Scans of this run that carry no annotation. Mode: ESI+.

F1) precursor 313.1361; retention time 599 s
STRONG, > 25 %: 95.087, 189.090, 285.149
WEAK, ≤ 25 %: 136.097, 182.063, 187.076, 207.095, 227.070, 237.132, 265.162

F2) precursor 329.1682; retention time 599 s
STRONG, > 25 %: 316.056
WEAK, ≤ 25 %: 183.073, 189.063, 199.123, 211.115, 221.077, 223.110, 225.126, 226.123, 227.106, 227.138, 228.117, 243.178, 255.104, 255.134, 270.049, 271.135, 286.074, 298.080, 315.055, 317.072

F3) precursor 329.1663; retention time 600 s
STRONG, > 25 %: 316.059
WEAK, ≤ 25 %: 109.100, 149.080, 157.108, 185.093, 221.082, 223.108, 223.146, 225.144, 227.107, 238.152, 241.093, 252.136, 255.142, 265.158, 269.099, 270.053, 271.132, 287.047, 293.228, 311.153, 313.194, 315.053, 317.061, 327.106

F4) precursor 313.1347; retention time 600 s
STRONG, > 25 %: 285.148
WEAK, ≤ 25 %: 197.054, 197.132, 286.154

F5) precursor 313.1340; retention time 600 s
STRONG, > 25 %: 285.155
WEAK, ≤ 25 %: 81.071, 105.069, 144.089, 212.133, 213.075, 286.150

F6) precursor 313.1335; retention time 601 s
STRONG, > 25 %: 285.147
WEAK, ≤ 25 %: 175.071, 189.094, 199.126, 210.141, 226.064, 286.151

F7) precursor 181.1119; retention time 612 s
STRONG, > 25 %: 79.054, 91.057, 93.072, 95.083, 97.064, 107.086, 121.101, 135.115, 163.107
WEAK, ≤ 25 %: 67.056, 69.069, 77.037, 81.069, 83.083, 97.970, 103.049, 105.072, 108.090, 111.080, 117.067, 119.084, 121.065, 125.057, 130.079, 135.075, 139.075, 139.111, 145.104

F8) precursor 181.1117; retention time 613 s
STRONG, > 25 %: 79.053, 81.069, 93.069, 95.085, 105.071, 107.085, 121.101, 135.116
WEAK, ≤ 25 %: 59.048, 67.056, 69.033, 69.070, 77.038, 91.054, 94.072, 97.066, 103.059, 106.075, 108.096, 111.044, 117.070, 119.084, 121.064, 122.103, 125.061, 136.123, 145.101, 163.110

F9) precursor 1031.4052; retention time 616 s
STRONG, > 25 %: 543.256, 551.226, 569.233, 570.242, 715.294, 731.284
WEAK, ≤ 25 %: 163.043, 325.086, 381.191, 491.209, 491.276, 492.203, 509.211, 544.276, 552.229, 553.249, 561.271, 562.275, 562.366, 571.316, 667.314, 689.316, 716.303, 717.311, 732.295, 732.385, 733.274, 867.334

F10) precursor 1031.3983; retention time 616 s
STRONG, > 25 %: 543.256, 551.233, 569.239, 570.249, 715.294
WEAK, ≤ 25 %: 50.980, 325.093, 326.118, 491.214, 492.207, 509.220, 543.413, 544.262, 545.260, 552.240, 561.261, 562.274, 570.321, 571.268, 679.282, 690.383, 716.310, 717.323, 731.289, 732.298, 733.294, 877.352, 878.372

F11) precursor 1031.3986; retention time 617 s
STRONG, > 25 %: 551.227, 569.232, 570.240, 715.293
WEAK, ≤ 25 %: 325.089, 363.087, 483.234, 491.209, 492.226, 509.216, 543.259, 544.263, 552.227, 561.277, 562.270, 571.245, 689.314, 697.286, 707.323, 713.274, 716.293, 716.388, 717.297, 731.291, 732.291, 732.406, 733.285, 877.331

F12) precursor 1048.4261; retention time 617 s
STRONG, > 25 %: 551.220, 569.233, 570.234, 715.292, 731.283
WEAK, ≤ 25 %: 325.095, 491.199, 525.233, 543.251, 552.236, 561.266, 562.267, 571.281, 588.216, 689.257, 689.361, 707.307, 716.296, 731.394, 732.299, 732.439, 734.332, 849.043, 877.356, 878.387, 885.352, 886.357

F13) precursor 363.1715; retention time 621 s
STRONG, > 25 %: 109.100, 121.064, 219.065, 231.063, 327.158
WEAK, ≤ 25 %: 67.054, 69.071, 81.068, 95.085, 97.102, 135.079, 147.078, 147.122, 161.095, 175.115, 203.108, 203.183, 213.161, 217.045, 231.100, 231.173, 243.097, 244.106, 257.084, 271.101, 281.151, 309.146, 345.168

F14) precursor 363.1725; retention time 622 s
STRONG, > 25 %: 69.070, 95.084, 97.102, 109.102, 121.065, 135.080, 147.080, 175.111, 217.049, 219.064, 231.064, 281.154, 327.159, 328.165, 345.173
WEAK, ≤ 25 %: 67.055, 147.116, 149.098, 161.097, 189.126, 203.071, 215.070, 231.171, 243.096, 245.082, 249.085, 271.100, 347.179

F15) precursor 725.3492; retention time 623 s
STRONG, > 25 %: 345.168, 346.173, 363.180
WEAK, ≤ 25 %: 244.802, 255.216, 327.155, 364.184, 364.231

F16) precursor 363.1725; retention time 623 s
STRONG, > 25 %: 69.069, 97.101, 109.102, 121.065, 147.080, 175.112, 217.049, 219.066, 231.065, 281.153, 327.159, 345.167
WEAK, ≤ 25 %: 67.052, 81.072, 95.084, 135.080, 147.114, 161.096, 203.180, 213.166, 229.080, 231.174, 243.098, 253.166, 271.095, 299.162, 309.149, 328.165

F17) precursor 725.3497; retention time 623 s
STRONG, > 25 %: 345.170, 346.174, 363.182
WEAK, ≤ 25 %: 327.176, 344.809, 347.184, 364.184, 365.173, 541.338

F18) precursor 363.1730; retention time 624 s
STRONG, > 25 %: 69.070, 97.102, 109.102, 121.065, 135.081, 147.080, 161.097, 175.111, 217.050, 219.065, 231.066, 271.096, 281.154, 327.159, 328.162, 345.169
WEAK, ≤ 25 %: 83.087, 93.069, 95.085, 122.068, 147.117, 203.071, 213.166, 215.070, 231.174, 243.097, 257.080, 299.163

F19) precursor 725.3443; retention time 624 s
STRONG, > 25 %: 345.170, 346.171, 363.180
WEAK, ≤ 25 %: 327.156, 345.312, 346.265, 364.181, 365.180

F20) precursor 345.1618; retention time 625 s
STRONG, > 25 %: 69.069, 93.067, 109.101, 121.064, 175.108, 189.052, 217.053, 219.062, 281.153, 327.158
WEAK, ≤ 25 %: 91.055, 95.084, 97.104, 105.068, 135.080, 147.079, 147.114, 161.096, 171.045, 207.103, 213.168, 217.090, 231.092, 232.104, 243.064, 253.108, 271.091, 328.169

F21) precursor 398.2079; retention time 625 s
STRONG, > 25 %: 327.159, 328.166, 345.170, 346.174
WEAK, ≤ 25 %: 67.053, 97.102, 109.099, 110.106, 111.136, 121.065, 161.126, 175.112, 213.171, 217.051, 219.061, 231.059, 231.098, 231.205, 237.101, 271.087, 271.128, 281.154, 287.154, 299.158, 309.156, 309.197, 345.264, 347.168

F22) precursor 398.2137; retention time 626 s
STRONG, > 25 %: 327.161, 345.169, 346.171
WEAK, ≤ 25 %: 69.069, 83.087, 97.103, 109.102, 121.066, 169.065, 217.057, 217.088, 219.061, 231.061, 233.143, 241.157, 243.096, 243.161, 250.112, 253.150, 255.030, 271.096, 281.155, 282.156, 299.175, 309.187, 317.180, 328.163, 329.158

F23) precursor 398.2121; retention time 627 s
STRONG, > 25 %: 327.158, 345.167, 346.169
WEAK, ≤ 25 %: 83.084, 97.100, 109.102, 112.124, 121.065, 133.073, 217.049, 219.068, 231.167, 241.183, 271.190, 281.152, 289.184, 300.176, 325.168, 328.161, 345.286

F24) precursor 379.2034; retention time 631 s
STRONG, > 25 %: 95.085, 219.100, 231.098, 319.188
WEAK, ≤ 25 %: 96.089, 113.096, 123.121, 159.081, 179.067, 189.068, 191.067, 192.071, 193.089, 199.069, 203.064, 205.092, 207.109, 213.100, 217.087, 218.089, 227.110, 232.112, 233.116, 245.118, 246.117, 301.181, 302.177, 320.198

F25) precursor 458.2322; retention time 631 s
STRONG, > 25 %: 95.085, 113.096, 231.100, 319.192
WEAK, ≤ 25 %: 69.069, 96.087, 173.065, 179.072, 189.055, 191.070, 193.081, 203.066, 205.085, 207.099, 213.093, 217.089, 219.106, 220.100, 221.119, 233.126, 245.113, 249.076, 283.171, 301.182, 320.192, 327.176, 345.164, 363.199

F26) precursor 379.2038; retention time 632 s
STRONG, > 25 %: 95.086, 113.095, 217.085, 219.099, 231.102, 301.181, 319.190, 320.193
WEAK, ≤ 25 %: 69.069, 81.074, 96.091, 145.063, 165.054, 173.061, 177.053, 179.068, 191.072, 193.087, 194.087, 199.080, 203.068, 205.083, 213.088, 227.112, 233.113, 245.121, 283.169, 302.186

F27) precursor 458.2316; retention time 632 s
STRONG, > 25 %: 95.086, 113.095, 231.103, 301.179, 319.190
WEAK, ≤ 25 %: 69.068, 96.091, 114.101, 179.070, 189.055, 189.086, 191.070, 193.082, 203.072, 205.086, 207.103, 213.093, 217.088, 219.102, 227.103, 232.104, 245.116, 249.078, 253.092, 283.170, 302.185, 320.191, 363.185

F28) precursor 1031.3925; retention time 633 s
STRONG, > 25 %: 325.091, 543.257, 544.259, 561.269, 562.269
WEAK, ≤ 25 %: 163.035, 309.101, 326.097, 481.233, 483.242, 484.243, 502.326, 545.268, 551.224, 552.225, 559.252, 563.263, 569.234, 569.295, 689.306, 690.311, 705.283, 707.315, 707.420, 708.337, 713.334, 715.304, 731.297

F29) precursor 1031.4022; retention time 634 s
STRONG, > 25 %: 325.092, 543.257, 561.269
WEAK, ≤ 25 %: 163.037, 309.095, 326.092, 326.133, 483.232, 541.241, 544.263, 545.259, 562.272, 563.271, 563.339, 569.247, 689.321, 690.315, 705.299, 707.345, 731.293

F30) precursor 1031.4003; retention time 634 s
STRONG, > 25 %: 325.089, 543.258, 544.257, 561.269
WEAK, ≤ 25 %: 163.039, 309.098, 326.091, 471.130, 483.234, 545.265, 551.230, 560.265, 562.273, 563.285, 569.241, 689.326, 705.309, 707.326, 708.327, 723.309, 731.286

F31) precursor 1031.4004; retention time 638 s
STRONG, > 25 %: 325.092, 543.256, 544.260, 561.268
WEAK, ≤ 25 %: 147.062, 163.040, 309.094, 310.093, 326.094, 327.082, 465.223, 471.154, 483.241, 484.233, 545.259, 559.256, 562.262, 569.234, 689.303, 707.324, 708.313, 715.295, 731.301

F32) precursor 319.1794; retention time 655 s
STRONG, > 25 %: 67.054, 109.101, 175.075, 193.085
WEAK, ≤ 25 %: 69.070, 81.070, 93.068, 107.084, 110.102, 145.059, 147.079, 173.061, 176.046, 176.077, 177.051, 179.067, 189.094, 191.068, 203.071, 203.105, 205.085, 217.093, 218.087, 219.103, 231.103, 245.111, 273.177, 301.175

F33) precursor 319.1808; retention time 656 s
STRONG, > 25 %: 67.056, 81.069, 109.101, 175.072, 193.086, 319.185
WEAK, ≤ 25 %: 95.086, 110.104, 119.045, 121.064, 145.062, 147.079, 161.057, 173.062, 177.052, 177.098, 191.074, 194.094, 201.083, 203.066, 203.103, 207.147, 213.124, 217.086, 219.096, 231.109, 241.103, 246.126

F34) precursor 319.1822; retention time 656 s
STRONG, > 25 %: 67.054, 81.070, 109.101, 193.088
WEAK, ≤ 25 %: 69.068, 97.098, 121.059, 139.034, 145.068, 147.081, 173.069, 174.064, 175.079, 177.050, 189.088, 191.069, 193.144, 194.091, 195.091, 199.107, 213.093, 215.138, 217.083, 217.118, 218.122, 231.099, 283.163, 301.172

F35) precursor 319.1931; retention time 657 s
STRONG, > 25 %: 67.052, 109.101, 175.079, 193.085
WEAK, ≤ 25 %: 68.059, 69.068, 81.070, 85.065, 95.088, 107.088, 145.067, 147.077, 153.055, 157.062, 161.058, 173.060, 189.093, 191.074, 194.084, 199.075, 203.064, 205.087, 217.087, 218.085, 231.102, 273.183, 301.182, 319.190

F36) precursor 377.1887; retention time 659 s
STRONG, > 25 %: 219.102, 243.098, 281.154, 309.150, 327.159, 345.169
WEAK, ≤ 25 %: 95.087, 187.072, 205.086, 206.092, 211.104, 217.082, 223.113, 223.148, 225.088, 229.086, 229.120, 231.104, 244.102, 257.117, 265.157, 269.111, 271.134, 282.157, 299.167, 310.150, 328.156, 346.179

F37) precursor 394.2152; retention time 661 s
STRONG, > 25 %: 271.133, 281.151, 309.150, 327.163, 345.166
WEAK, ≤ 25 %: 81.068, 185.093, 203.066, 205.087, 219.103, 220.105, 229.094, 243.106, 244.106, 253.155, 257.120, 265.156, 266.170, 272.164, 282.169, 284.130, 299.167, 300.165, 310.153, 311.149, 313.177, 328.158, 346.173

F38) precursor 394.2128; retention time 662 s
STRONG, > 25 %: 219.098, 271.141, 281.154, 299.168, 309.148, 327.161, 328.162, 345.167
WEAK, ≤ 25 %: 81.068, 95.086, 191.071, 205.086, 217.140, 220.124, 229.086, 239.136, 243.104, 245.116, 257.123, 263.167, 265.180, 269.105, 269.176, 301.238, 310.160, 313.179, 316.173, 346.171

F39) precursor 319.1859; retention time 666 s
STRONG, > 25 %: 67.053, 109.100, 193.085, 319.191
WEAK, ≤ 25 %: 69.072, 79.055, 81.069, 105.071, 119.050, 121.064, 139.036, 145.065, 147.083, 173.062, 175.074, 175.111, 179.066, 191.067, 194.089, 203.104, 205.087, 213.171, 217.082, 219.103, 227.101, 231.101, 245.121, 301.180

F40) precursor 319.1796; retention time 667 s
STRONG, > 25 %: 67.054, 109.101, 193.086
WEAK, ≤ 25 %: 68.057, 69.071, 81.070, 85.065, 110.103, 143.088, 145.064, 147.080, 149.055, 159.084, 173.064, 175.076, 177.055, 191.067, 194.085, 203.066, 205.085, 213.126, 217.099, 218.088, 219.099, 231.111, 232.096, 241.123, 301.178

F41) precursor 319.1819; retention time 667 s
STRONG, > 25 %: 67.054, 81.070, 109.101, 193.085
WEAK, ≤ 25 %: 69.070, 83.084, 95.087, 145.062, 147.083, 161.093, 173.055, 173.102, 175.076, 176.070, 177.085, 185.099, 191.068, 194.091, 199.103, 203.069, 205.089, 217.088, 219.098, 227.101, 231.103, 273.181, 301.174, 319.185

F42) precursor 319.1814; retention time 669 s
STRONG, > 25 %: 67.054, 109.101, 175.075, 193.087
WEAK, ≤ 25 %: 81.069, 107.088, 110.105, 119.084, 121.069, 133.066, 137.049, 145.067, 153.053, 173.057, 176.083, 189.090, 191.068, 194.089, 199.111, 201.052, 203.083, 205.087, 217.085, 218.089, 219.095, 231.100, 283.197, 301.183

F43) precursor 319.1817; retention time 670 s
STRONG, > 25 %: 67.054, 109.102, 175.075, 193.085
WEAK, ≤ 25 %: 69.069, 81.069, 83.084, 85.063, 95.084, 107.088, 110.101, 119.048, 121.065, 131.082, 145.064, 147.077, 153.059, 173.061, 177.082, 179.075, 187.081, 191.068, 194.091, 203.104, 217.090, 219.101, 227.103, 231.097

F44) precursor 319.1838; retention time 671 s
STRONG, > 25 %: 67.054, 109.102, 175.076, 193.086
WEAK, ≤ 25 %: 81.070, 95.083, 107.085, 117.067, 121.066, 139.037, 145.064, 147.046, 147.089, 153.050, 161.061, 173.073, 191.076, 194.089, 201.088, 203.103, 205.084, 215.104, 217.097, 218.093, 219.097, 227.104, 273.174, 301.181

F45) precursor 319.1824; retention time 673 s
STRONG, > 25 %: 67.055, 109.101, 193.086
WEAK, ≤ 25 %: 81.069, 107.087, 129.070, 139.042, 145.063, 147.082, 157.066, 159.081, 173.059, 175.076, 176.086, 179.074, 187.071, 187.127, 189.085, 191.073, 194.092, 203.103, 205.088, 217.083, 217.126, 219.107, 231.100, 245.120, 283.172

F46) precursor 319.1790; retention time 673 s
STRONG, > 25 %: 67.054, 109.101, 193.085, 217.079
WEAK, ≤ 25 %: 69.071, 81.070, 85.066, 107.094, 110.104, 117.071, 145.067, 147.079, 159.082, 161.088, 173.061, 175.078, 179.068, 185.096, 191.075, 194.088, 199.115, 201.080, 203.097, 219.100, 227.103, 231.106, 245.117, 301.181

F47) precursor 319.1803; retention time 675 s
STRONG, > 25 %: 67.054, 109.102, 193.086
WEAK, ≤ 25 %: 69.070, 81.070, 85.064, 95.086, 139.042, 145.065, 147.082, 157.063, 159.078, 171.082, 173.062, 175.075, 185.099, 191.070, 194.094, 199.083, 203.072, 203.108, 205.088, 215.110, 217.086, 218.105, 231.103, 273.184, 301.177

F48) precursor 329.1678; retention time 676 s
STRONG, > 25 %: 259.096
WEAK, ≤ 25 %: 95.085, 207.103, 213.086, 215.068, 229.093, 231.099, 243.104, 246.113, 260.093

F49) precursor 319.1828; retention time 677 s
STRONG, > 25 %: 67.054, 109.102, 191.070, 193.086
WEAK, ≤ 25 %: 79.051, 81.068, 85.065, 95.080, 117.064, 139.037, 145.066, 147.082, 173.061, 175.076, 179.070, 187.073, 194.088, 201.092, 203.074, 203.101, 205.081, 213.089, 215.103, 217.085, 218.084, 227.112, 231.097, 319.186

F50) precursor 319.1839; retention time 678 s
STRONG, > 25 %: 67.053, 109.102, 191.071, 193.087, 217.085
WEAK, ≤ 25 %: 69.069, 81.069, 83.084, 95.086, 119.051, 135.080, 145.064, 147.082, 159.077, 173.059, 175.074, 179.071, 187.078, 192.074, 194.085, 199.115, 201.088, 203.107, 205.086, 219.110, 227.105, 231.099, 301.183

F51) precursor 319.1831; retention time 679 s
STRONG, > 25 %: 67.054, 109.102, 175.072, 193.086
WEAK, ≤ 25 %: 69.070, 81.069, 83.083, 85.069, 95.085, 105.069, 110.104, 121.066, 145.067, 147.082, 163.075, 173.061, 179.071, 185.097, 189.094, 191.068, 194.088, 203.070, 203.107, 217.084, 217.118, 219.099, 231.099, 301.182

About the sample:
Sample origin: Eremophila scaberula
Mass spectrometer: micrOTOF-Q II
Preparation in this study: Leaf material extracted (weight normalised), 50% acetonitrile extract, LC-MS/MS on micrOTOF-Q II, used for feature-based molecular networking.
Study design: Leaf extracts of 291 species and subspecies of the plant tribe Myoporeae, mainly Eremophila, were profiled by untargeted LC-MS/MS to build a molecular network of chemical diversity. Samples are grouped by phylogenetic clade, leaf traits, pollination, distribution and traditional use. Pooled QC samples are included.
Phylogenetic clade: h14
Material: leaf extract
Setting: southwestern temperate
Data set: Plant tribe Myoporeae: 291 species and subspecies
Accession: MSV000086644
